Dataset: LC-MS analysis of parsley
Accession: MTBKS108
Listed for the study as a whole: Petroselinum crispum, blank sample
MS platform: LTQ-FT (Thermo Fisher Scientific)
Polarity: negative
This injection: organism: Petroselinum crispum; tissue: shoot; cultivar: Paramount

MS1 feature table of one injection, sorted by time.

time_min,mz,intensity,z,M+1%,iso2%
66.86,285.1255,1.3e4,-,-,-
66.98,280.9827,1.9e4,-,-,-
66.98,693.3340,1.2e4,-,-,-
67.22,329.2327,2.6e4,1,24,-
67.30,1032.4924,1.7e4,1,50,-
67.30,707.2318,1.2e4,-,-,-
67.30,1162.5518,1.2e4,-,-,-
67.38,309.2068,3.1e4,1,18,-
67.44,632.3001,2.6e4,1,36,-
67.50,205.0869,5.9e4,1,11,-
67.50,986.4866,2.2e4,1,53,-
67.55,745.4988,1.1e4,-,-,-
68.03,883.4159,5.1e4,1,46,16
68.36,581.2396,2.1e4,1,35,-
68.49,329.2329,2.3e4,-,-,-
68.76,695.3482,1.3e5,1,33,8
68.76,649.3429,1.4e4,-,-,-
69.48,613.3225,2.4e4,1,39,-
69.59,659.3266,1.3e4,1,45,-
69.66,307.1910,2.2e4,1,23,-
69.80,793.4377,1.1e4,1,54,-
69.86,632.2995,3.7e4,1,37,-
69.92,972.4712,2.8e4,1,51,-
70.07,923.3108,3.1e4,1,56,15
70.07,695.3484,2.3e4,1,37,-
70.07,347.1858,1.8e4,1,23,-
70.33,885.4342,1.2e4,-,-,-
70.41,307.1912,1.5e4,-,-,-
70.50,311.2224,3.3e4,1,20,-
70.50,309.2068,1.5e4,-,-,-
70.50,707.2329,1.4e4,-,-,-
70.58,646.3156,5.3e4,1,39,-
70.65,289.1837,9.8e3,-,-,-
70.72,581.2396,2.4e4,1,43,-
71.04,943.3564,1.1e4,-,-,-
71.25,923.3106,9.4e4,1,54,17
71.25,311.1861,2.2e4,-,-,-
71.25,309.2067,2.1e4,1,20,-
71.39,229.0869,3.2e4,-,-,-
71.48,909.3343,1.5e4,1,56,-
71.56,711.3357,4.0e4,1,48,-
71.56,805.3240,2.2e4,1,25,-
71.56,789.3508,1.8e4,-,-,-
71.56,964.8373,1.0e4,-,-,-
71.63,738.3543,5.3e4,1,37,12
71.63,397.1345,1.5e4,-,-,-
71.72,885.4353,1.9e4,1,40,-
71.72,781.2358,1.4e4,1,37,-
72.17,581.2407,9.7e3,1,35,-
72.29,707.2324,1.2e4,1,37,-
72.74,485.2755,1.6e5,1,28,-
72.74,1017.5651,1.1e5,1,58,19
72.74,521.2518,8.8e4,1,31,33
72.74,249.1860,4.0e4,1,11,-
72.74,615.2425,2.4e4,-,-,-
72.74,687.4302,2.0e4,-,-,-
72.74,861.4295,1.7e4,-,-,-
72.74,599.2687,1.4e4,-,-,-
72.74,575.3073,1.4e4,-,-,-
72.74,253.0929,1.3e4,-,-,-
72.74,573.2910,1.0e4,-,-,-
72.80,561.2918,1.3e4,-,-,-
72.91,307.1913,1.6e4,-,-,-
72.97,675.3585,4.9e4,1,36,-
73.03,507.2951,4.7e4,-,-,-
73.03,959.6895,1.6e4,-,-,-
73.03,561.1992,1.6e4,-,-,-
73.03,563.8386,1.5e4,-,-,-
73.03,560.3271,1.2e4,-,-,-
73.08,297.0765,4.8e4,-,-,-
73.08,287.0475,3.4e4,-,-,-
73.08,962.2552,2.6e4,-,-,-
73.08,562.9547,1.9e4,-,-,-
73.08,519.2143,1.8e4,-,-,-
73.08,750.2132,1.7e4,-,-,-
73.08,1127.6456,1.6e4,-,-,-
73.08,562.0778,1.5e4,-,-,-
73.08,314.0661,1.4e4,-,-,-
73.08,967.4265,1.3e4,-,-,-
73.15,1060.2188,7.8e4,1,68,-
73.15,854.1462,4.5e4,1,57,-
73.15,612.6498,1.7e4,-,-,-
73.15,251.0534,1.5e4,-,-,-
73.15,289.0449,1.3e4,-,-,-
73.23,844.1079,1.6e4,-,-,-
73.23,748.6446,1.3e4,-,-,-
73.23,396.9996,9.8e3,-,-,-
73.39,311.2224,4.5e4,-,-,-
73.39,293.1753,2.9e4,-,-,-
73.60,954.3263,1.1e4,-,-,-
73.70,644.3001,1.4e4,-,-,-
73.75,474.2620,6.2e4,1,27,-
73.75,689.4049,2.7e4,1,50,-
73.90,548.2703,1.6e4,-,-,-
73.90,485.2748,1.6e4,-,-,-
74.05,305.1756,1.5e4,-,-,-
74.28,681.2957,4.6e4,1,28,-
74.41,311.2224,4.7e4,1,18,-
74.46,861.4318,3.1e4,1,40,13
74.46,1082.5448,1.2e4,1,60,-
